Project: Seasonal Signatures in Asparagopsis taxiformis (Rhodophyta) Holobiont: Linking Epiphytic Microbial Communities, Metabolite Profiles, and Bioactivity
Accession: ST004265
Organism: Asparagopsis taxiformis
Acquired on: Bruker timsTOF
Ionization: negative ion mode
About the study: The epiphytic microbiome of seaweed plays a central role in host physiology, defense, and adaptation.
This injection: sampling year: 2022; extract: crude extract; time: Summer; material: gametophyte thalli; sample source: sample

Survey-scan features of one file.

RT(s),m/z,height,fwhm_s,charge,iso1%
32,138.9361,3.0e3,11,-,-
32,475.0453,2.8e3,9,-,-
34,436.9917,5.5e3,13,-,-
34,302.9343,5.5e3,11,-,-
34,300.7735,5.3e3,7,-,-
34,214.8613,4.2e3,7,-,-
34,184.8640,4.1e3,7,-,-
34,212.8641,3.9e3,7,-,-
34,313.0369,3.7e3,11,-,-
34,518.9949,3.4e3,11,-,-
34,142.9175,3.0e3,13,-,-
34,110.9410,2.6e3,22,-,-
36,154.8907,5.2e3,19,-,-
36,392.7668,4.7e3,13,-,-
36,208.9106,4.1e3,7,-,-
36,380.9180,4.0e3,7,-,-
36,146.9065,3.7e3,13,-,-
36,390.7687,2.5e3,11,-,-
37,303.0252,5.3e3,9,-,-
37,302.0288,4.9e3,9,-,-
37,173.0134,4.6e3,24,-,-
37,345.0006,4.0e3,9,-,-
37,236.9929,3.9e3,9,-,-
37,394.7649,3.1e3,11,-,-
37,485.0491,2.8e3,8,-,-
37,501.0273,2.7e3,7,-,-
39,344.6749,5.3e3,13,-,-
39,220.9960,4.0e3,14,-,-
39,310.9586,3.6e3,14,-,-
39,346.6728,3.5e3,13,-,-
39,132.9822,3.4e3,13,-,-
39,312.9558,2.7e3,16,-,-
39,117.0046,2.5e3,7,-,-
39,115.0252,2.4e3,14,-,-
39,234.9763,2.2e3,27,-,-
39,158.8856,2.0e3,13,-,-
39,302.9885,1.5e3,7,-,-
41,342.6767,4.6e3,13,-,-
41,447.7731,3.1e3,14,-,-
41,445.7744,1.9e3,9,-,-
43,312.8232,3.0e3,25,-,-
43,260.8596,1.6e3,11,-,-
45,215.8491,4.6e3,17,-,-
45,213.8509,2.8e3,11,-,-
45,113.9274,2.6e3,16,-,-
46,394.6570,3.9e3,15,-,-
46,271.8447,3.5e3,19,-,-
46,263.8357,2.6e3,16,-,-
46,217.8471,2.3e3,18,-,-
46,132.9699,1.9e3,9,-,-
48,261.8378,2.8e3,14,-,-
48,254.8178,2.1e3,16,-,-
50,309.8236,3.3e3,21,-,-
50,388.6636,2.7e3,18,-,-
50,334.8155,1.9e3,11,-,-
50,106.9718,1.5e3,9,-,-
51,436.6495,4.8e3,19,-,-
54,337.7401,4.0e3,22,-,-
54,442.6427,3.0e3,22,-,-
54,439.6477,2.8e3,22,-,-
54,444.6429,1.4e3,13,-,-
55,144.9647,2.0e3,26,-,-
55,311.7457,1.5e3,14,-,-
58,563.5540,2.8e3,17,-,-
58,224.8360,1.5e3,24,-,-
59,259.8468,1.6e3,13,-,-
61,227.8308,3.1e3,36,-,-
62,531.6292,1.4e3,10,-,-
74,130.8906,1.8e3,56,-,-
75,148.9618,1.3e3,28,-,-
76,174.8810,1.9e3,50,-,-
78,176.9283,1.7e3,31,-,-
81,164.9089,2.0e3,38,-,-
87,161.9181,2.0e3,39,-,-
87,121.0295,1.6e3,19,-,-
91,159.9212,1.9e3,39,-,-
92,122.9410,5.4e3,37,-,-
92,124.9381,3.5e3,36,-,-
92,178.9255,1.8e3,30,-,-
94,255.2334,1.7e3,86,-,-
96,121.0295,1.4e3,4,-,-
97,324.7279,4.1e3,47,-,-
97,400.7079,3.2e3,38,-,-
98,118.9540,1.9e3,50,-,-
99,356.7183,4.4e3,46,-,-
99,402.7063,1.7e3,28,-,-
99,352.7226,1.6e3,13,-,-
102,358.7160,2.5e3,46,-,-
102,398.7103,2.2e3,55,-,-
102,274.7939,1.9e3,49,-,-
105,294.7438,3.2e3,56,-,-
106,354.7207,3.7e3,50,-,-
107,147.9526,1.8e3,38,-,-
107,332.7190,1.7e3,26,-,-
107,298.7401,1.2e3,6,-,-
111,296.7417,2.6e3,111,-,-
112,136.8776,1.6e3,10,-,-
130,298.7394,1.0e3,6,-,-
134,202.8674,4.3e3,49,-,-
138,184.9239,1.5e3,24,-,-
141,206.8623,2.9e3,53,-,-
143,136.8779,1.1e3,8,-,-
145,234.9760,1.3e3,32,-,-
153,156.9433,1.5e3,22,-,-
153,116.8932,1.3e3,8,-,-
166,228.9320,1.5e3,19,-,-
167,122.9676,1.3e3,25,-,-
171,255.2334,1.3e3,11,-,-
180,117.9285,1.2e3,5,-,-
182,354.7204,1.4e3,15,-,-
194,324.7271,1.4e3,5,-,-
198,252.8100,3.4e3,69,-,-
201,255.2337,1.4e3,13,-,-
201,172.8837,1.2e3,5,-,-
205,324.7280,1.4e3,45,-,-
209,334.8155,2.2e3,53,-,-
215,222.9152,3.0e3,191,-,-
215,212.8866,1.7e3,25,-,-
216,195.8794,2.3e3,29,-,-
217,210.8892,1.4e3,14,-,-
219,140.9332,3.5e3,34,-,-
219,336.8130,2.1e3,34,-,-
222,255.2336,1.4e3,24,-,-
225,117.9289,1.4e3,26,-,-
227,194.9061,2.2e3,137,-,-
229,272.8227,1.8e3,13,-,-
230,276.8178,1.6e3,17,-,-
234,274.8207,2.9e3,24,-,-
234,328.8799,2.2e3,172,-,-
237,156.9435,1.6e3,60,-,-
243,372.8233,2.6e3,33,-,-
243,466.6652,1.4e3,10,-,-
246,394.8512,1.8e3,81,-,-
248,276.8108,2.4e3,24,-,-
249,136.8776,2.0e3,162,-,-
249,156.9434,1.7e3,12,-,-
250,118.8906,5.2e3,21,-,-
250,174.9127,1.2e3,6,-,-
252,278.8074,1.7e3,14,-,-
254,400.8683,1.5e3,79,-,-
254,154.9308,1.3e3,39,-,-
256,464.6669,1.2e3,20,-,-
257,420.1879,2.9e3,6,-,-
263,370.8893,2.8e3,46,-,-
264,358.7389,1.2e3,8,-,-
266,405.1668,2.2e3,14,-,-
267,437.1931,4.9e3,16,-,-
270,368.8918,1.6e3,29,-,-
272,510.5869,1.7e3,8,-,-
272,508.5887,1.7e3,8,-,-
273,224.8772,1.8e3,55,-,-
275,414.8391,1.5e3,21,-,-
276,288.7684,2.0e3,13,-,-
276,248.9232,1.9e3,13,-,-
276,416.8380,1.4e3,22,-,-
276,406.7597,1.3e3,6,-,-
276,255.2334,1.1e3,13,-,-
277,144.0454,3.2e3,14,-,-
277,246.9278,2.1e3,111,-,-
277,162.9602,1.2e3,20,-,-
278,304.9322,3.5e3,11,-,-
280,458.7896,1.4e3,21,-,-
281,179.0353,3.8e3,11,-,-
281,312.9144,1.7e3,75,-,-
285,294.9049,3.0e3,62,-,-
286,454.7457,1.6e3,7,-,-
286,134.8948,1.4e3,17,-,-
290,284.8148,4.2e3,55,-,-
290,336.7549,1.8e3,7,-,-
290,460.7863,1.4e3,16,-,-
291,338.7520,1.8e3,10,-,-
291,120.9095,1.4e3,36,-,-
293,435.1774,1.5e3,7,-,-
294,533.0794,2.6e3,8,-,-
294,467.2039,1.5e3,8,-,-
294,194.9061,1.1e3,9,-,-
295,142.9174,1.4e3,20,-,-
299,430.8280,5.2e3,10,-,-
299,146.9493,2.7e3,15,-,-
299,299.0447,2.2e3,33,-,-
299,296.7421,1.2e3,15,-,-
302,255.2332,1.4e3,13,-,-
302,218.8321,1.4e3,22,-,-
303,402.8336,3.9e3,10,-,-
303,154.1239,3.3e3,10,-,-
303,192.8969,1.8e3,7,-,-
303,190.8986,1.6e3,14,-,-
303,214.8353,1.2e3,20,-,-
304,241.2038,2.9e3,8,-,-
304,321.1297,2.3e3,13,-,-
304,323.1275,2.1e3,11,-,-
306,332.7190,4.1e3,37,-,-
306,306.7844,4.0e3,10,-,-
306,232.8018,3.7e3,10,-,-
308,458.6370,3.6e3,10,-,-
308,462.6327,3.5e3,8,-,-
308,363.1567,2.8e3,11,-,-
309,124.9246,4.0e3,9,-,-
309,194.0626,4.0e3,10,-,-
309,126.9223,3.6e3,10,-,-
309,370.7743,2.5e3,7,-,-
309,238.8851,2.4e3,16,-,-
309,312.8226,1.2e3,7,-,-
311,254.8891,5.4e3,10,-,-
311,160.9464,5.1e3,9,-,-
311,202.8987,4.9e3,9,-,-
311,204.8967,4.9e3,10,-,-
311,360.7438,4.7e3,9,-,-
311,220.8740,4.7e3,12,-,-
311,358.7468,4.6e3,9,-,-
311,274.7943,2.8e3,7,-,-
311,224.8684,2.8e3,10,-,-
311,276.7924,2.2e3,7,-,-
311,278.7497,2.1e3,9,-,-
311,272.7559,2.0e3,7,-,-
311,230.8485,1.8e3,7,-,-
311,255.2198,1.6e3,9,-,-
316,127.0038,4.8e3,14,-,-
316,284.7423,1.9e3,20,-,-
316,288.7375,1.7e3,12,-,-
316,330.7621,1.2e3,15,-,-
318,462.6694,5.5e3,8,-,-
318,432.6309,4.9e3,8,-,-
318,482.6142,4.2e3,8,-,-
318,196.8020,4.1e3,8,-,-
318,402.6379,3.4e3,8,-,-
318,192.8061,2.7e3,7,-,-
318,474.6224,2.6e3,7,-,-
318,438.6240,2.3e3,7,-,-
318,261.0599,2.1e3,35,-,-
318,200.8780,1.2e3,10,-,-
320,333.1458,3.4e3,13,-,-
320,266.8211,1.8e3,10,-,-
320,255.2332,1.3e3,20,-,-
320,164.8992,1.2e3,10,-,-
322,315.1355,3.8e3,13,-,-
322,219.0696,3.7e3,9,-,-
322,292.8053,2.7e3,8,-,-
323,540.5432,5.0e3,9,-,-
323,288.7926,4.2e3,9,-,-
323,221.0673,3.1e3,30,-,-
323,536.5475,2.7e3,7,-,-
323,284.7965,2.2e3,8,-,-
325,498.1266,3.4e3,7,-,-
325,440.1820,3.4e3,9,-,-
325,542.5413,2.9e3,6,-,-
326,500.1245,2.9e3,7,-,-
328,310.7707,5.4e3,8,-,-
328,496.6307,2.5e3,5,-,-
328,308.7730,2.1e3,5,-,-
329,315.1578,4.1e3,7,-,-
329,220.1467,3.0e3,5,-,-
330,202.0511,2.1e3,7,-,-
330,644.5058,1.3e3,5,-,-
332,642.5071,1.6e3,5,-,-
333,309.1711,5.4e3,14,-,-
333,580.6772,1.8e3,5,-,-
333,578.6800,1.7e3,5,-,-
333,114.9339,1.6e3,11,-,-
334,330.7626,1.2e3,15,-,-
335,117.9286,2.5e3,54,-,-
335,498.6861,2.3e3,14,-,-
335,671.5036,2.2e3,8,-,-
335,669.5053,1.3e3,6,-,-
336,500.6842,3.3e3,8,-,-
336,502.6821,2.0e3,6,-,-
336,214.8351,1.8e3,40,-,-
336,598.6848,1.6e3,14,-,-
336,673.5021,1.4e3,6,-,-
340,288.8823,1.9e3,5,-,-
340,588.7314,1.9e3,4,-,-
340,586.7337,1.4e3,4,-,-
341,209.8966,2.3e3,14,-,-
341,375.1021,2.2e3,10,-,-
341,136.8776,2.0e3,162,-,-
342,240.8332,5.0e3,16,-,-
342,211.8942,3.0e3,13,-,-
342,242.8312,2.7e3,22,-,-
342,586.6584,1.7e3,4,-,-
342,572.5501,1.4e3,4,-,-
343,442.6419,4.8e3,6,-,-
343,588.6560,2.4e3,6,-,-
343,590.6525,2.0e3,4,-,-
343,516.7321,1.8e3,4,-,-
343,218.8316,1.8e3,43,-,-
343,514.7350,1.7e3,5,-,-
344,463.7056,5.4e3,13,-,-
344,228.9322,4.3e3,150,-,-
344,206.9501,4.0e3,144,-,-
344,343.1879,2.9e3,6,-,-
344,238.8351,2.6e3,16,-,-
344,170.8453,2.0e3,37,-,-
345,228.8134,3.4e3,45,-,-
345,161.1003,1.7e3,23,-,-
345,532.5714,1.6e3,4,-,-
345,591.6011,1.3e3,7,-,-
346,536.5848,3.8e3,8,-,-
346,467.7006,1.6e3,8,-,-
346,312.9148,1.5e3,30,-,-
346,230.8719,1.4e3,10,-,-
347,544.5771,3.5e3,8,-,-
347,676.6322,2.6e3,6,-,-
347,678.6307,2.4e3,6,-,-
348,431.0480,3.4e3,6,-,-
348,468.6583,2.9e3,7,-,-
348,380.9434,2.7e3,7,-,-
348,138.8752,2.4e3,255,-,-
348,466.6607,2.2e3,5,-,-
349,164.8993,1.2e3,5,-,-
352,122.9676,3.9e3,118,-,-
352,140.9782,2.1e3,108,-,-
352,224.8775,1.9e3,52,-,-
352,253.0935,1.7e3,70,-,-
352,400.8687,1.4e3,34,-,-
355,334.8968,2.5e3,155,-,-
356,578.5951,4.3e3,7,-,-
356,580.5933,3.6e3,7,-,-
356,500.6843,2.5e3,7,-,-
358,302.7890,1.4e3,10,-,-
359,235.1009,3.3e3,11,-,-
361,612.5998,5.0e3,12,-,-
361,610.6022,4.5e3,12,1,38
361,608.6041,2.5e3,7,-,-
361,614.5978,2.2e3,7,-,-
361,138.9403,1.8e3,11,-,-
361,100.9860,1.4e3,20,-,-
361,164.8992,1.1e3,9,-,-
363,320.7731,4.9e3,9,-,-
363,326.7659,4.3e3,7,-,-
363,171.1395,3.4e3,9,-,-
363,706.4878,2.0e3,11,-,-
363,488.5985,2.0e3,24,-,-
363,126.9218,1.7e3,12,-,-
363,204.9134,1.4e3,53,-,-
363,118.9116,1.4e3,9,-,-
363,241.2174,1.3e3,21,-,-
363,120.9096,1.2e3,19,-,-
365,656.5906,4.9e3,9,1,54
365,660.5868,4.9e3,9,-,-
365,236.1068,1.9e3,14,-,-
365,708.4861,1.5e3,11,-,-
366,208.8833,4.4e3,9,-,-
366,447.6366,4.1e3,11,-,-
366,290.7896,3.9e3,11,-,-
366,230.8112,3.4e3,59,-,-
370,328.7454,3.9e3,11,-,-
370,334.7395,3.3e3,9,-,-
370,382.9586,2.8e3,7,-,-
370,312.8233,1.7e3,67,-,-
372,460.6710,4.4e3,7,-,-
372,410.9903,4.0e3,7,-,-
372,255.0465,2.9e3,7,-,-
373,672.4128,4.6e3,9,-,-
373,678.4074,3.7e3,10,-,-
373,206.1553,3.5e3,9,-,-
373,640.4898,3.4e3,8,-,-
373,572.8731,3.2e3,7,-,-
373,650.5096,3.0e3,7,-,-
373,573.1180,2.9e3,9,-,-
373,306.7451,2.6e3,7,-,-
373,376.6691,2.4e3,92,-,-
373,638.4926,2.2e3,7,-,-
373,722.3971,1.6e3,11,-,-
377,612.4953,5.1e3,14,-,-
377,292.1920,4.7e3,8,-,-
377,624.4850,4.1e3,9,-,-
377,610.4975,3.4e3,15,-,-
377,658.4849,3.3e3,16,-,-
377,440.6605,3.1e3,15,-,-
377,326.9066,2.9e3,11,-,-
377,496.5900,2.5e3,11,-,-
377,222.8174,2.4e3,16,-,-
377,438.6624,2.2e3,12,-,-
377,660.4844,1.6e3,8,-,-
377,608.4992,1.4e3,8,-,-
379,454.6422,2.5e3,5,-,-
379,266.8080,2.5e3,18,-,-
379,255.2331,1.3e3,11,-,-
380,456.6398,3.9e3,5,-,-
380,458.6380,2.6e3,5,-,-
380,250.8128,1.9e3,43,-,-
381,708.5171,4.8e3,7,-,-
381,716.5097,4.5e3,5,-,-
381,259.1919,4.5e3,49,-,-
381,239.0602,2.9e3,6,-,-
381,246.8171,1.5e3,16,-,-
382,228.9323,3.2e3,42,-,-
383,606.4637,5.0e3,7,-,-
383,608.4612,4.5e3,6,-,-
383,604.4661,4.3e3,6,-,-
383,610.4589,2.2e3,5,-,-
383,334.8971,1.9e3,38,-,-
384,206.9500,3.2e3,51,-,-
385,738.5283,2.8e3,5,-,-
385,746.5206,2.5e3,5,-,-
385,378.7067,2.5e3,59,-,-
386,294.9038,1.8e3,40,-,-
389,206.8314,3.0e3,58,-,-
390,188.9056,1.9e3,29,-,-
390,296.7605,1.5e3,24,-,-
